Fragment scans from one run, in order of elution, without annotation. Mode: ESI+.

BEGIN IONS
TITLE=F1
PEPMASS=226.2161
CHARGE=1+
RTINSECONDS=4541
208.2278 999
166.1469 395
86.0918 178
184.1942 127
209.1629 126
210.0189 77
141.1478 73
156.1960 55
180.2034 49
136.1808 49
128.1631 48
154.1839 46
226.2187 39
140.1727 35
END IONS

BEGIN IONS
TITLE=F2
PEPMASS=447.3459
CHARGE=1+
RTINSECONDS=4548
289.1006 999
141.0737 847
307.2114 350
85.0660 259
99.0220 233
148.9714 79
429.4286 39
END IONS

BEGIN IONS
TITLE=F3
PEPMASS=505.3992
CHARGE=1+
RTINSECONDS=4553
487.5833 999
496.9676 276
488.5262 270
469.5008 201
445.5199 194
447.4653 158
283.1962 136
446.4554 99
477.4170 81
470.3255 64
181.1815 51
381.4005 48
227.2684 47
495.9108 42
END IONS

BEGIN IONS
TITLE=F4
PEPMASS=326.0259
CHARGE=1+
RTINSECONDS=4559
308.3095 999
266.2043 631
267.1534 432
289.2752 225
309.3062 180
284.2589 155
245.2727 129
270.2669 127
298.3010 81
155.1822 79
228.2896 78
239.2709 73
211.0309 68
140.0182 68
END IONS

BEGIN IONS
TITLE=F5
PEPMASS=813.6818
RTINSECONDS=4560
183.9697 999
795.7654 380
771.6872 214
673.7004 177
755.6636 114
754.5949 98
753.7638 67
796.7897 47
572.0615 42
185.1430 36
770.5922 30
END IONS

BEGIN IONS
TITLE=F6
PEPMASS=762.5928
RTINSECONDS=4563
184.0083 999
185.1195 230
745.8871 193
744.7805 160
621.6238 132
719.7650 91
186.0732 87
378.4072 80
726.8941 31
END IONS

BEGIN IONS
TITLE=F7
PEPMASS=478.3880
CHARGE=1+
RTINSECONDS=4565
460.4525 999
461.4189 676
419.4481 338
418.4471 275
420.3929 195
434.3316 190
442.3587 165
341.1388 153
421.3338 142
443.4257 138
433.4542 123
462.3430 79
469.0099 77
360.4299 75
END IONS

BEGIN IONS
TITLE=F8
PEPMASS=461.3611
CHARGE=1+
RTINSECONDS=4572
289.0575 999
443.3402 949
303.2191 838
141.0811 831
155.1135 718
307.2157 621
321.2357 611
99.1239 559
85.1094 536
401.3748 353
403.3021 205
444.4258 153
419.3952 135
83.0060 125
END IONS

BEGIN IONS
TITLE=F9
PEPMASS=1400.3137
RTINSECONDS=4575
1383.5702 999
1382.3491 710
885.9495 239
397.2075 200
1315.3579 179
1217.8613 157
1303.4664 156
1359.4539 152
1358.3004 151
1341.3307 141
906.5740 124
1281.7911 124
1301.5596 122
816.9727 120
END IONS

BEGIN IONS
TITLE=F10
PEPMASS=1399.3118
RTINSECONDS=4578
1382.0032 999
477.4819 255
782.9462 235
573.6880 209
1344.1189 192
1172.2806 166
1092.9269 166
1382.6946 165
383.4506 159
940.8862 154
1341.0923 152
643.8348 149
1101.4904 136
1336.7642 135
END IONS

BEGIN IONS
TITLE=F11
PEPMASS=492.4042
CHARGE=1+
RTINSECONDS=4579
474.5101 999
475.4523 659
447.4253 352
434.3418 170
484.0389 162
270.2572 122
432.3928 113
407.2245 91
433.2768 82
449.4162 69
421.7539 65
310.3207 62
349.2908 61
362.6725 55
END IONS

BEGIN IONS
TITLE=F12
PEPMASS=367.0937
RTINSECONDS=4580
109.1009 999
181.0231 829
285.0969 825
349.3082 785
243.1659 765
205.9858 754
288.8690 727
223.9080 696
152.9570 683
END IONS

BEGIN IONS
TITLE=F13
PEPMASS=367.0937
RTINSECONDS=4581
309.0716 999
349.4030 451
340.1435 289
307.1878 122
311.3336 68
350.4122 66
255.2443 56
321.3943 46
335.3276 36
339.2736 30
END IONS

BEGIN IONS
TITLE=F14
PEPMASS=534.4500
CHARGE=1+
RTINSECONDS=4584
517.5454 999
476.4977 560
458.2181 376
515.8351 349
499.4465 347
478.4886 243
460.4972 233
449.3085 219
378.2574 212
477.2279 209
343.1975 204
474.5457 196
473.3491 189
278.2001 179
END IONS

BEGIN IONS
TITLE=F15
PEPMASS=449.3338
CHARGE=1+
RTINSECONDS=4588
431.4479 999
291.2201 505
290.2086 484
389.2025 383
142.0611 349
391.3456 227
141.0611 226
289.0091 187
309.3113 186
432.3428 164
308.3282 151
99.0474 151
413.3871 148
407.2541 115
END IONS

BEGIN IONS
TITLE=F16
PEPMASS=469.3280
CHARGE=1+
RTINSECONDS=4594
451.4374 999
452.4078 831
409.3593 434
439.4482 395
430.4128 370
329.2813 288
410.3946 187
460.8216 180
433.8670 118
411.3825 95
431.1073 92
426.9052 75
395.4492 59
111.0407 57
END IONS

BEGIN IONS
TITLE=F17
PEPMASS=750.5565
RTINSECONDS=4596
390.2940 999
361.3625 303
732.6459 265
364.2983 257
626.7383 172
387.3560 116
707.6696 95
609.8164 67
392.3154 65
627.6765 37
733.8187 33
END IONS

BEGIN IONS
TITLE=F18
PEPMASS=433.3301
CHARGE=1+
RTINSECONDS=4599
415.4271 999
275.1357 949
289.1601 922
416.3375 832
141.0706 793
127.0869 574
307.2384 559
320.9712 382
375.3069 330
99.1014 316
293.2055 316
148.9295 270
322.9809 165
373.4120 134
END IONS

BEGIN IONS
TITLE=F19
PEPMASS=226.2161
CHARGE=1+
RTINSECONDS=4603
208.2433 999
166.1268 532
180.2027 273
209.1823 196
154.1942 170
210.0186 122
183.2274 113
185.1297 104
83.0972 77
136.1658 69
127.0979 54
152.1045 54
108.8470 46
182.2036 35
END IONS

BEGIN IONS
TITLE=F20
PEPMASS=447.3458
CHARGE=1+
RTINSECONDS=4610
289.0763 999
141.0521 844
307.1674 381
85.0126 240
99.0602 176
148.9411 77
429.3701 44
END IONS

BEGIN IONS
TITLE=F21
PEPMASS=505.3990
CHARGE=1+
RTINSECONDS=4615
488.4830 999
445.4410 608
469.5480 596
478.1672 392
463.5138 391
486.4190 338
442.3698 335
283.2221 277
432.7628 271
446.8860 268
189.1981 264
411.4520 248
470.3722 238
321.3320 226
END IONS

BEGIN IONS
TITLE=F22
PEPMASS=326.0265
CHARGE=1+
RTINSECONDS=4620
266.9893 999
266.0053 423
224.9787 357
223.9779 54
222.9938 42
END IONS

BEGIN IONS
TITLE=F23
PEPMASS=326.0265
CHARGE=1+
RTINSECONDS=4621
266.1304 999
308.2993 526
267.1017 387
309.1956 331
289.3195 130
283.9529 118
198.8199 106
111.9475 95
264.3242 86
291.2858 83
190.1043 79
183.1498 76
280.0884 72
290.2868 70
END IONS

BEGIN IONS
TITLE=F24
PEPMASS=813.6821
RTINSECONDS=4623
183.9884 999
795.7282 344
754.4286 180
771.7176 171
755.7473 152
673.7251 112
770.8554 36
796.7224 36
185.0444 33
END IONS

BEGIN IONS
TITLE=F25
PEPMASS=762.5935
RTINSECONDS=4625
184.0124 999
185.0186 160
744.8339 141
745.8192 100
378.3146 98
719.7462 96
621.7524 85
186.1632 79
702.6738 69
663.5403 66
END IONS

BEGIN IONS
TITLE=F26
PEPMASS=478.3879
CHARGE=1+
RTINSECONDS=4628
460.4850 999
418.4258 417
419.4462 385
421.3885 308
420.3017 220
443.4746 186
435.3950 125
401.4113 120
469.5527 97
374.6946 96
417.4926 89
433.8366 88
425.4722 88
218.2625 81
END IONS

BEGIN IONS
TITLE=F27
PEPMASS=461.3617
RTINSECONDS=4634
289.1946 999
141.1182 906
155.1088 827
303.1841 688
307.2491 559
443.4925 538
99.0712 371
321.3190 364
85.0638 347
403.3895 236
401.4435 187
444.4046 150
419.4562 115
415.4616 103
END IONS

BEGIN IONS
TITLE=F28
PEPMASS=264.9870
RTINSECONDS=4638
222.9770 999
223.9782 827
264.9865 691
224.9790 425
221.9928 143
247.9724 43
207.0030 42
END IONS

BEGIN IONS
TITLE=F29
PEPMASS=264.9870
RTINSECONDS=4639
247.2378 999
132.1287 335
133.1227 301
219.2129 184
223.2322 153
229.1646 136
134.1102 133
149.0356 117
135.1633 85
205.1302 84
181.1016 75
177.2219 68
204.1342 55
109.0304 41
END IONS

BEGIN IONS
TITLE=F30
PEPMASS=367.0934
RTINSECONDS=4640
181.0237 999
331.3399 430
167.1398 409
175.1188 388
105.1256 375
308.1779 343
349.2816 337
133.8363 331
END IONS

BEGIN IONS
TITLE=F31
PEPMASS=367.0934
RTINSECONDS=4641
309.0483 999
349.3276 580
340.1749 265
307.0877 168
348.2276 141
331.3974 79
350.3464 75
308.3725 66
281.2136 52
217.1535 45
140.0693 37
279.2558 37
295.0217 36
266.0238 36
END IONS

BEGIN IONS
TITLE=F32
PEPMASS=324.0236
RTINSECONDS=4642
306.3505 999
265.0712 270
264.2238 263
307.3247 237
266.2073 151
110.0290 84
135.1257 72
225.2044 60
282.0545 56
224.1982 49
221.2176 49
238.2220 45
282.8371 45
216.1228 44
END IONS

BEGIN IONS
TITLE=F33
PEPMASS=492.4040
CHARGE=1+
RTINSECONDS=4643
475.4772 999
447.5082 430
218.1249 285
237.1213 183
405.0198 165
433.4707 155
434.4703 151
483.2560 149
416.4411 147
432.3773 145
429.4612 132
435.1674 116
407.2865 107
403.4455 102
END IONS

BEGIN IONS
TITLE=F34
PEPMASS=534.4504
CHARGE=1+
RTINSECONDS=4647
516.5853 999
517.5526 727
474.4469 336
476.4016 212
499.4911 200
475.5004 199
440.4005 140
348.2992 130
492.4750 129
490.0901 123
181.1221 121
506.8133 118
253.1183 117
313.3792 99
END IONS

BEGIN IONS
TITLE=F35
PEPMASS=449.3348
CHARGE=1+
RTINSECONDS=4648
431.4286 999
291.2859 384
141.1042 349
290.2155 259
142.0832 255
432.4350 251
391.3483 243
289.1295 160
389.3416 149
419.2205 135
308.2989 132
85.0984 112
413.7891 81
99.1100 77
END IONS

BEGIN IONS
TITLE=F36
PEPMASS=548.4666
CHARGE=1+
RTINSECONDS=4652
530.6131 999
475.3219 760
531.6406 635
490.3324 432
540.2811 381
489.5214 324
306.2954 253
488.7110 226
471.3752 204
505.9819 149
428.8896 148
418.2728 145
425.3775 144
513.1136 141
END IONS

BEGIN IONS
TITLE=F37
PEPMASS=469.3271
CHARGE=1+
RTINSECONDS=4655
452.4533 999
329.2290 858
451.5226 816
409.3011 788
411.3712 337
460.3419 268
410.3650 157
330.2939 141
425.4247 95
427.3802 95
433.2996 74
423.4449 73
412.1669 69
453.2854 63
END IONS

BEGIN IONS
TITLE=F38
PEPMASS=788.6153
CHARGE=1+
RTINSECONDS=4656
184.0000 999
729.6358 182
770.7577 77
185.0683 43
647.7004 31
730.8248 30
END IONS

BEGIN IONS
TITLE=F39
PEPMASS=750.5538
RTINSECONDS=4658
361.2739 999
387.2889 449
184.0731 349
626.5852 342
390.2767 333
707.4977 141
203.1800 107
185.0777 100
269.2262 91
750.5644 82
609.5236 73
385.2781 71
228.1547 64
120.9662 62
END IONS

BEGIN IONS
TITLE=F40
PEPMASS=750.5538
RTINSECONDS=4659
390.3293 999
361.3022 254
732.7798 252
364.2796 221
626.7792 204
387.4372 114
707.6848 92
609.6498 75
365.3964 51
392.4800 48
184.0316 42
715.6455 38
692.8049 35
625.7993 31
END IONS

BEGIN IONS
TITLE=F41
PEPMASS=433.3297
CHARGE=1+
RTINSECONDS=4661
289.0681 999
275.0549 899
415.3227 824
141.1144 558
293.1814 437
127.0797 359
416.4244 340
320.9598 317
375.2801 289
373.2827 259
322.9551 249
149.0494 241
307.2882 180
374.3232 90
END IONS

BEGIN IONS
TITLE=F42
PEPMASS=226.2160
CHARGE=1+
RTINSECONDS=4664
208.1853 999
166.1844 727
167.1311 363
184.9731 164
155.1758 143
123.0512 128
186.0624 125
182.0802 65
180.1929 63
124.0239 55
152.0151 51
191.0986 47
168.1496 45
110.0096 44
END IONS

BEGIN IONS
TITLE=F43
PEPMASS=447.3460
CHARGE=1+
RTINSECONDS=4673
289.1049 999
141.0683 852
307.2268 354
85.0349 230
148.9837 77
429.4581 33
END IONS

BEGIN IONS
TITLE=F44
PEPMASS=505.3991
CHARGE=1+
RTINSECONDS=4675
487.5008 999
488.5025 272
446.3400 157
445.3503 156
447.2561 140
496.2400 101
459.5381 99
497.0098 97
448.4234 92
429.4214 74
469.7047 71
219.1943 68
463.9978 63
460.3025 60
END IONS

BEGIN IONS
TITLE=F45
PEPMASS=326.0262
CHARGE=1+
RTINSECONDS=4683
266.9894 999
266.0056 404
224.9789 335
223.9779 59
222.9943 34
END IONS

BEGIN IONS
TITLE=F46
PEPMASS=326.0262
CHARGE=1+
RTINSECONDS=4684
266.0610 999
308.2993 563
267.0576 536
309.2632 214
284.3124 203
269.2160 157
253.1469 89
262.3303 87
281.2842 85
265.2005 68
264.2450 67
256.2714 59
182.1521 56
181.1412 49
END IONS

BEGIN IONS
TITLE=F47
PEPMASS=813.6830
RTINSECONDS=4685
183.9804 999
795.9177 240
771.6415 170
755.6424 135
754.7349 120
673.7039 103
795.3094 97
753.7487 44
END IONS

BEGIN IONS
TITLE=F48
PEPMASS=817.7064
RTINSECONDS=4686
184.0158 999
799.8414 379
758.6616 378
185.1208 224
800.7192 154
186.0253 112
774.8184 95
757.6271 77
732.3310 44
676.5643 43
760.0047 43
677.6125 40
713.8229 40
659.2589 37
END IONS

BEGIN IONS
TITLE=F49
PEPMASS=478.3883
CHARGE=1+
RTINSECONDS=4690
460.4037 999
461.4666 555
420.3162 424
419.3835 345
421.3259 264
418.3842 250
435.4585 151
456.1217 145
349.3152 143
337.3827 142
307.2537 105
438.5284 92
365.2619 91
433.4139 88
END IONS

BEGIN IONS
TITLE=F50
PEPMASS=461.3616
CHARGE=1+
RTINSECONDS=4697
289.3232 999
141.0744 905
303.1936 883
443.4176 718
155.0941 695
403.3422 637
99.1259 459
307.2562 447
85.0669 437
401.4215 416
321.2793 310
288.6841 235
444.4586 215
149.0531 152
END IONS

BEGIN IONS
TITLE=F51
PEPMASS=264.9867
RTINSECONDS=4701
222.9769 999
223.9781 726
264.9866 694
224.9789 315
221.9926 107
207.0031 57
247.9712 34
END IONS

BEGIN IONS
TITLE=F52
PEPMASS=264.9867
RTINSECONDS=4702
207.2093 999
181.1990 708
237.2560 628
246.2991 586
167.1440 283
149.1380 220
177.2116 191
101.0645 179
137.1556 169
126.0003 168
228.1663 166
129.1010 150
225.7673 140
123.1244 131
END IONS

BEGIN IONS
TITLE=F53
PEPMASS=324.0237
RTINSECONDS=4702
264.9870 999
264.0032 452
222.9765 192
END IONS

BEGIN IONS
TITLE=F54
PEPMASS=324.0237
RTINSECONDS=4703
306.2655 999
264.0627 948
265.1210 530
305.3732 519
179.1135 315
307.2385 312
180.0531 285
266.1409 252
133.0610 197
308.0363 136
278.3410 130
210.2123 115
153.9326 99
281.2413 97
END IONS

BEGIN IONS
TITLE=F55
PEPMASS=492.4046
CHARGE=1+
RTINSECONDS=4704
474.4996 999
475.3937 614
484.0620 464
434.3045 348
432.3812 281
457.2420 258
447.3885 251
435.2400 191
433.1961 131
407.1446 105
404.3955 98
455.3970 94
449.6679 78
250.1788 73
END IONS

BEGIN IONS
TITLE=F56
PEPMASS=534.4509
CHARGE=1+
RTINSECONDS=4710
516.4830 999
517.4724 756
474.6749 436
476.3048 303
473.8402 266
449.1814 194
492.4784 170
499.4921 147
491.3057 122
489.5321 121
417.3544 121
413.3731 113
477.4532 97
447.3806 97
END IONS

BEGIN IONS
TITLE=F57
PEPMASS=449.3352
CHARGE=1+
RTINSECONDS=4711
431.4642 999
391.3119 687
291.2834 429
141.0097 417
290.2873 411
142.1860 379
389.2581 302
432.4301 190
309.3323 158
433.0739 110
85.0463 109
419.5149 101
403.4574 94
308.2948 93
END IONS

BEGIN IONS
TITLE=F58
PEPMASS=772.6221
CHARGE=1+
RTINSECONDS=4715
184.0129 999
729.6493 278
631.6409 246
755.7999 137
730.6724 117
504.4921 112
754.9059 98
712.7629 62
687.5861 41
649.7433 40
412.4266 38
184.9971 37
714.7698 37
713.6709 35
END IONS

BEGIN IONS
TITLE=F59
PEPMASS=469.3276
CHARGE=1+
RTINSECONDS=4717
329.2768 999
452.4465 938
409.2576 617
410.2813 194
450.8491 166
427.3734 151
411.0836 130
430.7196 129
440.4010 113
433.4634 112
330.2812 111
460.3007 91
461.0163 89
345.3038 77
END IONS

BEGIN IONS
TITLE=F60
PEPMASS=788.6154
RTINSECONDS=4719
184.0029 999
729.6480 165
184.9629 67
770.9118 63
771.7693 54
745.6521 44
647.7070 35
END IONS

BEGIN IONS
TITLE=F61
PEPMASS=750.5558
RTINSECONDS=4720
390.2839 999
361.3563 304
732.6593 242
626.7019 218
364.3086 217
387.4255 140
392.3074 111
609.6041 103
707.6988 76
733.7174 56
627.6027 44
184.1135 43
690.8558 35
386.3640 31
END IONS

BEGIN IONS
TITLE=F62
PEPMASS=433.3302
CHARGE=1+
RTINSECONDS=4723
275.2321 999
289.2239 937
141.1090 903
127.1521 749
85.0391 550
293.2531 460
375.2169 450
373.2332 343
320.9571 333
425.0984 331
323.0467 274
149.0487 246
99.0780 238
307.3068 194
END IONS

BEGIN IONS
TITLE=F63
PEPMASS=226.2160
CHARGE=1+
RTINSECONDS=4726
208.2353 999
166.1519 483
180.1771 231
184.1700 196
181.1527 169
209.1332 154
138.1467 137
185.0896 137
191.2044 90
100.0571 83
111.0938 64
126.0849 44
169.2013 41
127.1054 37
END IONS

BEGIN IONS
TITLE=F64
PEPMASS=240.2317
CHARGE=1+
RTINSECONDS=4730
181.9431 999
181.1204 733
222.2332 655
180.1147 298
86.0819 195
198.0818 86
176.8222 84
196.1211 81
179.2043 77
127.8323 72
141.1144 66
209.2337 66
197.1555 63
165.1892 63
END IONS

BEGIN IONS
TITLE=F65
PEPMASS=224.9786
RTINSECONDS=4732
179.0671 999
207.1148 939
165.0942 376
184.0464 276
208.1730 74
183.0570 68
193.1901 63
209.0084 49
138.0934 43
153.1576 41
197.1236 39
139.0042 39
167.1076 38
107.0271 38
END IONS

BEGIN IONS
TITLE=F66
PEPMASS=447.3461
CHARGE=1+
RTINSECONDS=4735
289.1508 999
141.0736 911
307.2108 379
85.0527 277
99.0322 189
148.9724 70
END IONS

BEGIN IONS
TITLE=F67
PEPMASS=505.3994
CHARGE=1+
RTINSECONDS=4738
487.5822 999
445.4556 321
447.3542 286
497.0278 227
488.5017 203
459.4167 116
446.5225 112
469.6821 107
486.9085 99
477.3671 97
347.3247 81
403.2995 81
384.3463 70
368.9476 68
END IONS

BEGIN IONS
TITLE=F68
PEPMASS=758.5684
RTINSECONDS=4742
183.9667 999
740.8645 72
741.7161 55
503.3073 44
739.9850 35
END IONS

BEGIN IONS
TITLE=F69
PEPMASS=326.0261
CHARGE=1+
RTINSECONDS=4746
266.0397 999
308.3247 531
267.1916 325
309.2198 295
268.1911 201
265.1653 136
263.2210 119
236.1745 74
182.1193 69
294.3587 66
283.0882 56
197.1795 53
203.1992 50
210.0791 50
END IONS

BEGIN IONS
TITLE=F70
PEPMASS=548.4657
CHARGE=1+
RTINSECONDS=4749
475.3303 999
530.5786 950
531.5325 865
489.4259 418
540.2384 290
488.3913 241
506.4907 172
490.5438 167
418.3246 155
306.1927 131
507.2408 124
290.2924 123
446.4326 104
464.3131 100
END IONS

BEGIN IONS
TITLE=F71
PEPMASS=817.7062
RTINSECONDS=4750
184.0154 999
185.0279 538
799.8790 345
758.6406 293
774.7338 130
757.7902 95
800.8818 85
186.0451 73
522.5479 48
676.6382 45
339.4167 36
809.3178 34
759.4453 34
573.5861 34
END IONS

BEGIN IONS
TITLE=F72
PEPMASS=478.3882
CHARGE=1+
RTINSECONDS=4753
460.4398 999
420.3787 341
461.4811 260
419.4068 251
337.4112 232
418.4291 151
393.3622 141
421.4270 135
405.2628 122
415.4743 107
442.5128 98
387.4574 78
443.5150 76
416.3160 72
END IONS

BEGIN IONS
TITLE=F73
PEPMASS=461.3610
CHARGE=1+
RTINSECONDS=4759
289.1898 999
303.1567 774
141.1465 644
155.0844 605
443.4136 576
99.0633 576
403.2347 517
307.3331 398
321.2317 379
401.2959 369
85.0377 328
444.4483 230
453.2732 154
269.2309 85
END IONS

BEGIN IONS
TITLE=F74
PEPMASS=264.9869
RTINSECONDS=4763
222.9767 999
223.9781 731
264.9866 725
224.9788 300
221.9925 94
207.0032 62
247.9723 32
181.0236 31
END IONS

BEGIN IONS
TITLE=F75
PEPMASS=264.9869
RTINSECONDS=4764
247.2607 999
207.1408 169
181.0084 168
191.1797 152
206.0109 150
229.2607 141
209.1821 135
205.2350 134
159.0889 125
219.1882 120
237.2871 117
132.0416 101
165.1020 100
163.0998 97
END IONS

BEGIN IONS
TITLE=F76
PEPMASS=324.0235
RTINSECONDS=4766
306.3358 999
305.3630 667
265.0810 623
264.0633 612
266.0788 220
307.2630 218
210.2537 206
278.2140 158
249.2181 143
208.2457 138
179.0303 127
156.1570 124
277.3107 122
206.2324 111
END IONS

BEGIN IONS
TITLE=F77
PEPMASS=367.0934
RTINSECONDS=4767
349.3320 999
309.1833 914
307.0574 621
331.3222 146
308.2697 132
340.2252 125
159.1125 101
350.6915 96
123.1150 89
239.2043 77
236.2138 72
207.2594 67
348.4189 63
189.1392 60
END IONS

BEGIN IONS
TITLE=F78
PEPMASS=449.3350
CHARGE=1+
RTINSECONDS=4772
431.4178 999
291.1994 538
290.1371 508
141.0606 319
308.2421 306
389.3561 290
142.0893 257
309.2552 250
391.2759 238
288.9807 216
307.2747 185
143.1481 153
178.9977 132
390.2324 122
END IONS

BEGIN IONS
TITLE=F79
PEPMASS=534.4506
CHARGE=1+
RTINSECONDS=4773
516.5301 999
517.5576 943
476.3087 598
474.3488 328
475.3710 323
499.5122 279
449.1625 233
525.6837 207
408.6502 193
498.5725 188
447.3688 166
489.3692 163
491.2144 137
452.9520 114
END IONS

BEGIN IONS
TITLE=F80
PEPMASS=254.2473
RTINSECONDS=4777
236.2978 999
196.1394 190
153.1887 136
137.0200 105
212.1415 102
119.0330 72
195.1228 61
213.0248 60
193.1157 59
177.2300 56
227.1000 47
151.1883 39
197.2398 34
173.0201 30
END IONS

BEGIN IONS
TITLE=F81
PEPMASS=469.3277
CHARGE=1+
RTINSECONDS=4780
329.2314 999
451.3761 599
409.4062 357
452.4881 350
410.3550 190
430.4521 180
439.5226 174
213.1953 89
330.2885 85
433.5324 80
425.4061 77
427.3372 74
255.2906 66
381.2857 52
END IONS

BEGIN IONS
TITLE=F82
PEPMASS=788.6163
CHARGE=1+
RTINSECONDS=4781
184.0292 999
729.7391 177
770.9069 109
185.0813 48
647.6947 46
745.7035 39
END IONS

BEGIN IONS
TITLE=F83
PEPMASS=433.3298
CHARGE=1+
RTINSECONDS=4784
275.1347 999
141.1358 785
289.1454 682
416.3967 644
127.1200 495
415.3292 458
293.1714 396
320.9433 326
375.1434 289
322.9778 283
307.2315 265
85.1156 232
99.1339 189
148.9782 156
END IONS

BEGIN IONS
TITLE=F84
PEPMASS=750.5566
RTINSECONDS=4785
390.3489 999
626.8073 366
364.3857 254
732.7379 254
707.6664 202
361.4239 201
609.8206 96
392.3293 75
387.4053 74
627.6912 73
733.8018 70
365.3327 49
414.3801 48
731.7607 45
END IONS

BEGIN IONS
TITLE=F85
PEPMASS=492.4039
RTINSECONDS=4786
474.4974 999
475.4451 429
432.3530 410
434.3890 326
447.4946 213
450.5194 163
407.2432 92
366.3623 92
464.8575 83
476.4736 82
410.2595 81
414.4697 79
380.0775 74
429.2330 74
END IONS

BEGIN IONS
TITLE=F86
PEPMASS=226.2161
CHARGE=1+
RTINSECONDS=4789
208.1309 999
166.0776 989
209.0913 622
86.1154 608
181.0129 469
181.9895 441
184.1404 417
184.9355 414
167.2100 405
179.8526 269
199.0830 194
138.0900 184
153.9823 164
198.2367 153
END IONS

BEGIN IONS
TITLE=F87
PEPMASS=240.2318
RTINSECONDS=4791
182.0650 999
181.2006 779
223.2392 405
154.1951 222
198.0730 187
86.1117 162
169.0140 117
179.1106 107
196.1664 92
199.9756 84
206.1821 74
140.1850 73
150.1429 73
183.1064 72
END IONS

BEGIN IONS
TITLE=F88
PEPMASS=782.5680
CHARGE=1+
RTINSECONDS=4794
723.5332 999
599.5746 196
183.9865 132
724.5512 61
537.6166 36
END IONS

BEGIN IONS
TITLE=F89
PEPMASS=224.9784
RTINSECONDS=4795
207.1803 999
179.0396 593
184.0370 136
197.2037 125
208.2145 115
137.1570 110
124.1473 86
183.2068 81
165.0580 72
138.9859 67
182.1239 63
181.1729 57
125.1294 49
160.0006 49
END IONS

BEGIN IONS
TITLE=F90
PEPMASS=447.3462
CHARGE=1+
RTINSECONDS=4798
289.0794 999
141.0544 764
307.1678 369
85.0265 242
99.0545 192
148.9985 83
429.4058 41
END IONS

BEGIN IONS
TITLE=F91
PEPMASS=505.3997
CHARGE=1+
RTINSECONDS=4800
487.5792 999
447.2703 406
445.3951 404
488.5638 153
420.2562 140
486.8909 135
417.4734 105
463.3269 103
497.4034 88
477.6894 86
407.2652 84
446.4009 84
209.2129 79
191.1659 78
END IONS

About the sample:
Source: Papio anubis
MS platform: LTQ Orbitrap Velos (Thermo Scientific)
Material: fetal cardiac tissue
Data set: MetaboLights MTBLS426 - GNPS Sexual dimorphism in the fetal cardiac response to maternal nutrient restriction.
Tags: Papio anubis
